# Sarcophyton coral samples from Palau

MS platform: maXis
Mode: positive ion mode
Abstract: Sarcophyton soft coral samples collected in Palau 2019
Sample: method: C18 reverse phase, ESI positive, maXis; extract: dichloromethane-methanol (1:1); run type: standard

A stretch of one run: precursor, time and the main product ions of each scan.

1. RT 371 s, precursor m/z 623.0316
623.0323, 100; 540.0045, 92; 477.9848, 32; 558.0154, 27; 393.9632, 20; 475.9893, 19; 455.9829, 16; 415.9661, 12; 413.9707, 11; 541.0081, 10; 331.9444, 9; 457.9796, 6; 351.9510, 6; 289.9326, 5; 333.9390, 5; 290.9163, 4; 353.9466, 4; 395.9590, 4; 291.9262, 4

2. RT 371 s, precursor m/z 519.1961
519.1959, 100; 371.1745, 16; 372.1795, 4; 289.0919, 2; 141.0636, 1; 353.1646, 1; 271.0840, 1

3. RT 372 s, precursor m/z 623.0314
623.0318, 100; 540.0036, 82; 477.9849, 30; 558.0146, 25; 475.9888, 17; 393.9647, 17; 455.9835, 16; 413.9717, 10; 415.9660, 9; 541.0067, 9; 331.9429, 8; 351.9521, 6; 457.9821, 5; 289.9304, 5; 353.9478, 4; 373.9556, 3

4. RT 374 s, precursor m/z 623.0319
623.0319, 100; 540.0044, 83; 477.9861, 32; 558.0149, 29; 475.9896, 19; 455.9827, 18; 393.9634, 18; 413.9702, 13; 415.9660, 13; 331.9442, 12; 541.0063, 8; 351.9516, 7; 289.9307, 6; 457.9789, 6; 269.9226, 4; 291.9273, 4; 290.9161, 3

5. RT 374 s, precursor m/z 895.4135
459.1939, 100; 427.1669, 84; 433.1420, 82; 460.1970, 24; 399.1701, 22; 357.1210, 19; 428.1688, 19; 475.1892, 18; 434.1454, 16; 247.0779, 15; 441.1797, 12; 414.1940, 12; 442.1898, 12; 383.1777, 10; 384.1488, 9; 476.1983, 8; 415.1703, 8; 367.1453, 6; 358.1253, 6; 329.1251, 5; 261.0919, 5; 401.1458, 5

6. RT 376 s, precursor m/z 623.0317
623.0318, 100; 540.0035, 82; 477.9854, 30; 558.0156, 26; 475.9910, 18; 393.9642, 17; 455.9832, 17; 413.9709, 12; 331.9440, 11; 415.9662, 11; 541.0054, 9; 351.9499, 8; 289.9320, 6; 478.9843, 5; 457.9799, 4; 291.9256, 4; 290.9156, 4; 395.9590, 4

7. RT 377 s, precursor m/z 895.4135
459.1943, 100; 433.1418, 37; 427.1661, 32; 399.1724, 28; 460.1988, 26; 475.1901, 10; 247.0812, 10; 434.1443, 8; 383.1746, 8; 357.1201, 7; 443.1929, 6; 384.1530, 6; 461.2034, 6; 359.1383, 5; 428.1798, 5; 277.0963, 5; 414.1957, 5; 474.1794, 4; 400.1712, 4; 415.2040, 3; 417.1811, 3; 429.1749, 3

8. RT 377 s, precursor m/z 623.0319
623.0321, 100; 540.0042, 81; 477.9856, 35; 558.0150, 27; 393.9638, 20; 475.9891, 19; 455.9830, 18; 413.9706, 12; 415.9659, 12; 541.0046, 11; 331.9434, 10; 351.9491, 7; 289.9304, 5; 457.9783, 5; 395.9622, 5; 478.9832, 5; 291.9264, 4; 290.9170, 4; 311.9366, 4

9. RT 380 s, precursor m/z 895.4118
433.1413, 100; 247.0785, 78; 399.1343, 30; 434.1437, 25; 357.1237, 18; 442.1892, 15; 459.1944, 14; 248.0820, 14; 441.1843, 13; 475.1922, 12; 400.1399, 10; 301.1304, 10; 218.0741, 9; 427.1681, 8; 189.0687, 8; 443.1972, 7; 383.1759, 7; 316.1532, 6; 428.1633, 5; 358.1227, 5; 476.1958, 5; 435.1480, 4

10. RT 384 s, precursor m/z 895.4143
459.1938, 100; 433.1418, 31; 460.1985, 29; 427.1671, 24; 399.1698, 13; 434.1512, 8; 428.1694, 7; 247.0811, 5; 461.1999, 5; 401.1498, 4; 442.1927, 4; 400.1772, 3; 359.1440, 3; 443.1965, 3; 441.1828, 3; 415.1334, 3; 383.1750, 3; 357.1205, 2; 384.1467, 2; 387.1472, 2; 444.2024, 2; 459.1312, 2

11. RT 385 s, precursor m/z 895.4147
459.1941, 100; 460.1991, 31; 433.1420, 30; 399.1716, 25; 427.1680, 20; 434.1440, 6; 247.0794, 6; 442.1895, 6; 441.1813, 3; 428.1732, 3; 461.2050, 3; 355.1856, 3; 359.1376, 3; 357.1174, 3; 373.1148, 3; 400.1753, 2; 384.1427, 2; 401.1514, 2; 444.2009, 2; 415.1555, 2; 297.1403, 2; 217.1011, 2

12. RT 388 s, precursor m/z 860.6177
860.6191, 100; 482.3579, 57; 184.0522, 38; 104.0759, 36; 483.3560, 17; 544.3181, 13; 464.3527, 8; 339.1862, 6; 359.2425, 6; 752.0919, 6; 740.0643, 5; 239.0684, 5; 441.1885, 5

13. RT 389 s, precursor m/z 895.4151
459.1932, 100; 433.1392, 42; 460.1960, 25; 247.0781, 20; 399.1670, 11; 357.1261, 10; 399.1285, 8; 400.1798, 7; 427.1727, 7; 417.1741, 6; 461.1967, 6; 895.4252, 5; 90.9385, 4; 477.1952, 3; 383.1787, 3; 434.1413, 3; 218.0714, 3; 893.4039, 3; 159.0564, 3; 413.1731, 3; 614.8860, 3

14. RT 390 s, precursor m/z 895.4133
459.1938, 100; 247.0783, 35; 433.1426, 32; 460.1983, 26; 399.1720, 15; 399.1357, 7; 357.1231, 7; 442.1858, 7; 189.0667, 4; 434.1446, 4; 383.1717, 4; 441.1847, 4; 400.1343, 4; 400.1730, 3; 218.0721, 3; 443.1910, 3; 329.1295, 3; 461.2043, 2; 358.1277, 2; 401.1780, 2; 373.1135, 2; 475.1841, 2

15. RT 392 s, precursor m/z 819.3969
247.0790, 100; 399.1343, 41; 357.1236, 31; 442.1911, 18; 218.0746, 17; 383.1730, 15; 819.3910, 13; 248.0806, 12; 301.1289, 11; 441.1831, 11; 443.1949, 10; 699.3479, 9; 316.1466, 8; 358.1291, 7; 189.0642, 6; 400.1403, 6; 384.1816, 5; 401.1990, 5; 175.0151, 4; 381.1572, 4; 137.0325, 4; 297.0962, 4

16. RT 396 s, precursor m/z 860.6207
860.6194, 100; 104.0769, 55; 482.3578, 43; 483.3631, 31; 184.0536, 29; 401.1133, 17; 441.1865, 11; 843.6330, 10; 544.3188, 8; 464.3524, 8; 842.6048, 7; 562.3231, 7; 644.0042, 6; 530.8117, 6; 301.1254, 6; 402.1132, 5; 201.9331, 5; 386.8980, 5; 443.2041, 5

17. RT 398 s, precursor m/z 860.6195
860.6149, 100; 482.3578, 48; 401.1113, 46; 104.0768, 45; 441.1836, 14; 184.0501, 14; 464.3438, 13; 483.3624, 10; 544.3107, 9; 842.6089, 9; 858.5958, 7; 586.7870, 7; 90.9461, 7; 402.1166, 7; 442.1847, 7; 474.8874, 6; 247.0770, 6; 399.1284, 6; 843.6157, 6; 357.1943, 6; 403.0977, 5; 285.1009, 5

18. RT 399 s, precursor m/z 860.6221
860.6202, 100; 104.0768, 62; 482.3597, 60; 184.0520, 19; 842.6049, 14; 483.3577, 13; 158.9399, 12; 544.3253, 11; 226.9315, 8; 355.1740, 6; 454.8529, 6; 190.9064, 5; 86.0659, 5

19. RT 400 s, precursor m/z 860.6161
860.6174, 100; 482.3569, 67; 104.0760, 54; 184.0534, 18; 483.3594, 10; 544.3157, 9; 842.6066, 9; 545.3120, 8; 843.6243, 8; 600.8085, 6; 206.0737, 6; 613.8930, 5; 580.8175, 5; 378.2631, 5

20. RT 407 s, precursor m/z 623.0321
623.0317, 100; 540.0044, 86; 477.9854, 34; 558.0170, 27; 475.9895, 19; 393.9636, 19; 455.9832, 19; 413.9701, 14; 415.9671, 13; 541.0090, 10; 331.9438, 9; 351.9506, 8; 457.9775, 7; 289.9294, 5; 373.9557, 5; 353.9459, 4; 559.0214, 4; 125.9636, 4; 395.9596, 4; 329.9476, 4; 290.9160, 4; 333.9384, 3

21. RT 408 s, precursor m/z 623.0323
623.0319, 100; 540.0040, 84; 477.9843, 31; 558.0144, 27; 393.9641, 20; 475.9905, 17; 455.9814, 16; 413.9716, 13; 541.0074, 11; 415.9667, 10; 331.9445, 9; 351.9518, 8; 289.9315, 6; 457.9800, 6; 269.9255, 5; 333.9400, 4; 287.9354, 4; 353.9473, 4; 125.9639, 4

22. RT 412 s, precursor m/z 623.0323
623.0322, 100; 540.0044, 86; 477.9855, 32; 558.0156, 29; 393.9644, 19; 475.9896, 17; 455.9832, 17; 413.9702, 15; 415.9658, 13; 541.0065, 11; 331.9436, 10; 351.9517, 8; 289.9311, 6; 457.9777, 5; 269.9227, 4; 478.9846, 4; 311.9380, 4; 329.9481, 4; 290.9157, 4

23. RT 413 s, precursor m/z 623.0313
623.0312, 100; 540.0043, 85; 477.9847, 33; 558.0154, 29; 475.9891, 21; 393.9637, 18; 455.9836, 18; 413.9707, 12; 331.9444, 10; 415.9668, 10; 541.0062, 9; 351.9525, 7; 289.9318, 6; 457.9777, 6; 269.9238, 5; 353.9466, 4; 373.9583, 4; 395.9614, 4; 478.9865, 4; 291.9271, 4

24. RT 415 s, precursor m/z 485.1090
485.1085, 100; 241.0231, 2; 214.9006, 1; 295.1025, 1; 123.0151, 1; 371.1785, 1

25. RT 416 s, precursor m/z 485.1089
485.1083, 100; 181.0630, 2; 224.9404, 2; 295.1418, 2; 183.0580, 2; 288.9327, 2

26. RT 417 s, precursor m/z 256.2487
256.2491, 100; 98.9544, 27; 116.9682, 19; 102.0614, 17; 212.2132, 10; 170.9652, 7; 195.0197, 6; 88.0403, 6; 154.9506, 5; 82.9301, 5

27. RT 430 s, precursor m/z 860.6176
860.6168, 100; 482.3577, 57; 104.0757, 33; 184.0520, 25; 483.3616, 11; 799.5355, 8; 842.6162, 7; 562.3316, 6; 408.3201, 6; 226.9382, 5; 544.3137, 5; 307.1745, 5; 158.9371, 5; 128.9278, 4; 844.5928, 4; 355.1642, 4; 464.3431, 4; 528.7932, 4

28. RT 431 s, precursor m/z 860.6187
860.6169, 100; 482.3550, 64; 104.0763, 59; 184.0537, 33; 483.3634, 21; 842.6056, 12; 544.3229, 8; 843.6171, 7; 190.0312, 7; 405.2703, 7; 464.3516, 7; 158.9383, 6; 219.0859, 5; 105.0811, 5; 86.0626, 5; 216.9052, 4

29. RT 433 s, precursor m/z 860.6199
860.6216, 100; 104.0760, 66; 482.3567, 44; 184.0535, 26; 842.5914, 14; 483.3575, 12; 464.3470, 10; 544.3191, 9; 200.9320, 6; 226.9315, 6; 267.1120, 5; 545.3241, 4; 843.6067, 4; 105.0836, 4

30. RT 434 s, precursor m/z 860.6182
860.6193, 100; 104.0762, 53; 482.3559, 43; 441.1812, 26; 184.0533, 26; 544.3116, 14; 483.3656, 14; 842.5986, 10; 343.2138, 5; 311.1357, 5; 443.1936, 5; 484.3649, 5; 562.3282, 4; 90.9426, 4; 442.1974, 4; 216.9079, 4; 843.6034, 4; 400.8418, 3; 124.9700, 3

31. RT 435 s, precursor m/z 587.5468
587.5463, 100; 558.0149, 5; 455.9855, 4; 314.8555, 4; 585.2739, 4; 350.9287, 4; 269.1271, 3; 209.0692, 3; 240.9409, 3; 265.0884, 3

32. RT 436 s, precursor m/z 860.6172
860.6179, 100; 441.1831, 92; 482.3546, 60; 104.0758, 43; 442.1899, 24; 184.0539, 20; 464.3463, 12; 483.3526, 12; 544.3094, 11; 443.1909, 7; 842.5966, 7; 140.0408, 5; 405.2710, 5; 537.4885, 5; 843.5991, 5; 226.9325, 4; 465.3536, 4; 218.8978, 4; 86.0632, 4; 780.0433, 3; 844.6215, 3; 724.7994, 3

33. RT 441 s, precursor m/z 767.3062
767.3050, 100; 619.2907, 9; 620.2957, 3; 437.1904, 3; 519.1929, 1; 339.2755, 1; 371.1736, 1; 128.9253, 1; 146.9606, 1; 537.2105, 1; 90.9423, 1; 621.2905, 1; 232.8943, 1; 438.1974, 1; 80.9126, 1; 123.0524, 1

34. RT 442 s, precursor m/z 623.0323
623.0319, 100; 540.0045, 85; 477.9850, 30; 558.0158, 28; 455.9831, 18; 393.9638, 17; 475.9909, 17; 413.9704, 11; 415.9674, 11; 541.0078, 10; 331.9444, 8; 351.9500, 7; 289.9320, 5; 457.9798, 5; 353.9497, 5; 269.9225, 4; 478.9835, 4

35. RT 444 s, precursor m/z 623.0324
623.0323, 100; 540.0045, 84; 477.9852, 31; 558.0145, 25; 475.9896, 19; 455.9828, 16; 393.9635, 16; 415.9669, 13; 413.9702, 12; 331.9456, 11; 541.0066, 10; 351.9508, 7; 289.9291, 5; 353.9467, 5; 457.9775, 5; 269.9233, 5; 290.9138, 4; 395.9591, 4; 329.9484, 4; 373.9561, 4; 478.9814, 4; 352.9353, 4

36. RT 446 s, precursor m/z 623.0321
623.0320, 100; 540.0041, 88; 477.9859, 30; 558.0161, 25; 393.9636, 19; 455.9830, 18; 475.9903, 18; 413.9705, 13; 331.9434, 11; 541.0071, 11; 415.9664, 10; 351.9505, 7; 289.9318, 6; 457.9797, 5; 353.9493, 4; 269.9235, 4

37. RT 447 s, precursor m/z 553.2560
553.2567, 100; 551.6290, 13; 550.6255, 12; 419.1790, 7; 298.8837, 3; 550.5641, 3; 220.9168, 3; 420.1790, 2; 184.0497, 2; 551.2289, 2; 271.1027, 2

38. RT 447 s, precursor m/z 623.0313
623.0319, 100; 540.0046, 85; 477.9849, 33; 558.0151, 30; 393.9631, 21; 475.9893, 19; 455.9814, 16; 415.9665, 12; 541.0071, 12; 413.9731, 10; 331.9444, 8; 351.9500, 7; 457.9798, 6; 289.9307, 6; 478.9802, 4; 269.9226, 4; 290.9153, 4; 373.9568, 4; 559.0209, 4; 125.9633, 4; 353.9450, 4

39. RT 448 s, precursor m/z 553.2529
553.2526, 100; 550.6290, 28; 419.1797, 22; 551.6321, 12; 298.8859, 9; 316.8917, 7; 420.1891, 4; 232.8963, 4

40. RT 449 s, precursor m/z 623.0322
623.0319, 100; 540.0040, 80; 477.9859, 31; 558.0164, 26; 393.9633, 19; 475.9905, 19; 455.9832, 18; 413.9709, 14; 415.9654, 12; 331.9442, 9; 541.0073, 9; 351.9511, 5; 457.9804, 5; 289.9303, 5; 269.9249, 4; 559.0204, 4; 329.9473, 4; 349.9526, 4; 333.9386, 4; 478.9873, 4; 353.9452, 4

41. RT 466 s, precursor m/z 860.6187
860.6198, 100; 482.3571, 58; 104.0770, 47; 184.0519, 29; 483.3611, 20; 464.3363, 9; 842.6122, 8; 587.5520, 8; 544.3186, 7; 209.0628, 3; 796.6268, 3; 383.1697, 3; 154.9846, 3; 86.0625, 3; 655.5590, 3; 465.3554, 3

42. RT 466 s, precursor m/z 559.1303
559.1284, 100; 557.3094, 1; 218.0591, 1

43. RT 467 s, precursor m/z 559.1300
559.1298, 100; 357.0620, 1; 90.9427, 1

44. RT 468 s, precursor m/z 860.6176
860.6215, 100; 482.3581, 51; 104.0769, 45; 184.0525, 41; 483.3579, 17; 544.3079, 13; 842.6083, 9; 447.2823, 4; 844.6030, 4; 465.3506, 4; 389.2240, 4; 465.9466, 4; 503.2438, 4; 154.9863, 3; 226.9382, 3; 562.3149, 3; 620.8171, 3; 843.6170, 3; 437.1861, 3; 113.1045, 3; 336.9178, 3

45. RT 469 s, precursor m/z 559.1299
559.1289, 100; 226.9373, 1; 193.0673, 1

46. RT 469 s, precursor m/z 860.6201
860.6213, 100; 482.3571, 74; 104.0762, 62; 184.0527, 25; 483.3583, 16; 587.5496, 8; 843.6003, 7; 544.3074, 7; 842.6105, 5; 222.0722, 5; 540.7540, 4; 484.3518, 4; 562.3178, 4; 726.2677, 3; 285.1052, 3; 545.3105, 3; 858.5869, 3

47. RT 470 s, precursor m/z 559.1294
559.1299, 100; 220.9206, 3; 158.9408, 3; 216.9066, 2; 184.8696, 2; 356.8995, 2; 557.4155, 2; 73.0123, 2; 140.0399, 2; 132.9585, 2; 499.2701, 2; 179.0468, 2; 260.0391, 2

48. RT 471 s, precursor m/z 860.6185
860.6201, 100; 104.0765, 48; 482.3576, 44; 184.0533, 26; 483.3630, 20; 842.6121, 10; 544.3164, 8; 86.0638, 6; 843.6151, 5; 484.3723, 4; 464.3419, 4; 673.5967, 3; 226.9406, 3; 174.9313, 3; 302.8897, 3; 311.1486, 3; 376.8323, 3; 244.8353, 3; 777.4844, 3

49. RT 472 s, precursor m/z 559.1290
559.1292, 100; 557.4227, 6; 557.2891, 4; 557.3358, 3; 184.8667, 3; 226.9295, 3; 358.7609, 3

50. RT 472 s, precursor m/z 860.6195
860.6166, 100; 482.3563, 75; 104.0761, 38; 184.0528, 19; 483.3565, 12; 544.3146, 10; 842.5999, 9; 843.6154, 8; 465.3530, 5; 587.5396, 5; 105.0805, 4; 464.3505, 4; 437.1908, 4; 484.3647, 4; 545.3132, 4; 447.2744, 4; 124.9770, 3; 844.5812, 3

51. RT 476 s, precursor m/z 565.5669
310.2996, 100; 282.2675, 90; 283.2696, 26; 327.3270, 24; 309.3146, 17; 299.2948, 15; 311.3040, 13; 281.2815, 12; 300.2946, 7; 328.3422, 4; 562.1086, 4; 133.9537, 4; 312.3022, 4; 563.2997, 3; 284.2828, 3; 209.0861, 3; 353.1222, 3

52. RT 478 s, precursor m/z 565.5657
310.3020, 100; 282.2681, 80; 327.3276, 31; 311.3009, 22; 281.2846, 20; 309.3174, 18; 299.2924, 16; 283.2681, 15; 300.2965, 9; 397.2593, 7; 359.2409, 6; 563.4122, 6; 323.2211, 5; 565.5663, 5; 443.2636, 5; 284.2832, 4; 415.2667, 3; 341.2202, 3; 347.7733, 3; 209.0587, 3

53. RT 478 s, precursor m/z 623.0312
623.0317, 100; 540.0041, 84; 477.9853, 29; 558.0148, 28; 475.9904, 19; 393.9639, 18; 455.9839, 15; 413.9694, 11; 415.9675, 10; 331.9442, 8; 541.0046, 8; 351.9492, 6; 457.9790, 6; 289.9305, 5; 559.0182, 4; 353.9468, 4; 287.9355, 4; 269.9232, 4; 395.9596, 4

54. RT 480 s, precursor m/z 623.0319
623.0319, 100; 540.0037, 82; 477.9856, 34; 558.0142, 26; 393.9643, 19; 475.9904, 19; 455.9834, 18; 413.9720, 12; 415.9661, 11; 331.9432, 11; 541.0075, 9; 351.9503, 7; 457.9793, 6; 289.9316, 6; 269.9241, 5; 353.9456, 5; 478.9844, 4; 373.9568, 4; 559.0213, 4; 329.9499, 4; 274.9189, 4; 287.9341, 4

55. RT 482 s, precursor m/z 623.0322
623.0316, 100; 540.0039, 77; 477.9855, 30; 558.0150, 26; 475.9907, 21; 393.9637, 20; 455.9832, 16; 415.9673, 12; 541.0083, 12; 413.9703, 11; 331.9443, 9; 351.9512, 6; 289.9320, 5; 457.9810, 5; 478.9812, 5; 333.9408, 4; 290.9149, 4; 559.0205, 4

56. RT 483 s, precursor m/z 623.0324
623.0328, 100; 540.0041, 82; 477.9865, 32; 558.0168, 29; 475.9899, 19; 393.9649, 18; 455.9828, 14; 413.9725, 12; 541.0065, 11; 331.9432, 10; 415.9664, 10; 351.9506, 8; 289.9304, 7; 457.9772, 5; 290.9148, 5; 291.9253, 4; 478.9838, 4; 269.9226, 4; 373.9556, 4; 333.9391, 4; 395.9601, 4

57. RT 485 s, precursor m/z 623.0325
623.0325, 100; 540.0039, 79; 558.0143, 29; 477.9861, 28; 393.9636, 18; 475.9909, 17; 455.9839, 16; 413.9703, 13; 541.0069, 11; 331.9435, 10; 415.9665, 10; 351.9517, 7; 457.9800, 5; 269.9216, 4; 329.9484, 4; 333.9402, 4

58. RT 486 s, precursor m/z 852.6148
184.0526, 100; 667.6006, 81; 668.6093, 38; 849.7261, 10; 850.7188, 9; 140.0427, 9; 169.1763, 9; 848.7057, 8; 339.1798, 8; 428.3232, 8; 161.1089, 7; 71.0486, 7; 128.1158, 7; 850.6924, 7; 669.6119, 7; 670.6115, 7; 253.2785, 7; 465.8866, 6; 587.5623, 6; 85.0667, 5; 327.1511, 5; 127.1198, 5

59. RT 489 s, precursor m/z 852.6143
184.0526, 100; 667.6035, 75; 668.6061, 45; 850.6753, 13; 849.7342, 11; 141.1369, 11; 85.0681, 11; 428.3113, 10; 669.6063, 9; 83.0520, 8; 425.2999, 6; 145.0810, 6; 140.0429, 6; 848.7214, 6; 113.1020, 5; 666.5842, 5; 383.3623, 5; 850.6084, 5; 264.2548, 5; 226.9373, 5; 155.1612, 5; 204.0432, 5

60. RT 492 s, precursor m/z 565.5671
310.2990, 100; 282.2673, 85; 299.2919, 32; 311.3018, 21; 309.3149, 20; 327.3255, 19; 281.2828, 14; 283.2679, 8; 328.3340, 7; 300.2979, 6; 205.0652, 5; 287.1281, 5; 267.2516, 4; 249.0879, 4; 184.8656, 4; 226.8633, 4

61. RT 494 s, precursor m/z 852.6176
184.0524, 100; 667.6020, 69; 668.6063, 43; 849.7231, 32; 669.6008, 13; 850.6781, 13; 429.3137, 7; 650.5867, 6; 339.1776, 6; 848.7051, 6; 425.2918, 6; 86.0636, 6; 85.0658, 6; 147.0939, 5; 806.7207, 5; 185.0564, 5; 226.9339, 4; 796.6326, 4; 215.1640, 4; 670.6079, 4; 339.2875, 4; 505.7943, 4

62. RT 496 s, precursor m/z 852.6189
184.0534, 100; 667.6044, 76; 668.6078, 36; 185.0558, 16; 850.7238, 12; 669.6108, 9; 113.1006, 9; 849.7263, 7; 428.3124, 6; 665.5966, 6; 124.9723, 5; 183.1873, 5; 123.0169, 4; 425.2922, 4; 111.0865, 4; 154.9855, 4; 235.1116, 4; 169.1711, 4; 666.5756, 4; 848.7272, 4; 293.1594, 4; 99.0850, 4

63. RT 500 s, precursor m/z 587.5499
587.5473, 100; 558.0158, 4; 184.8684, 4; 307.1082, 2; 140.0428, 2; 123.0151, 2
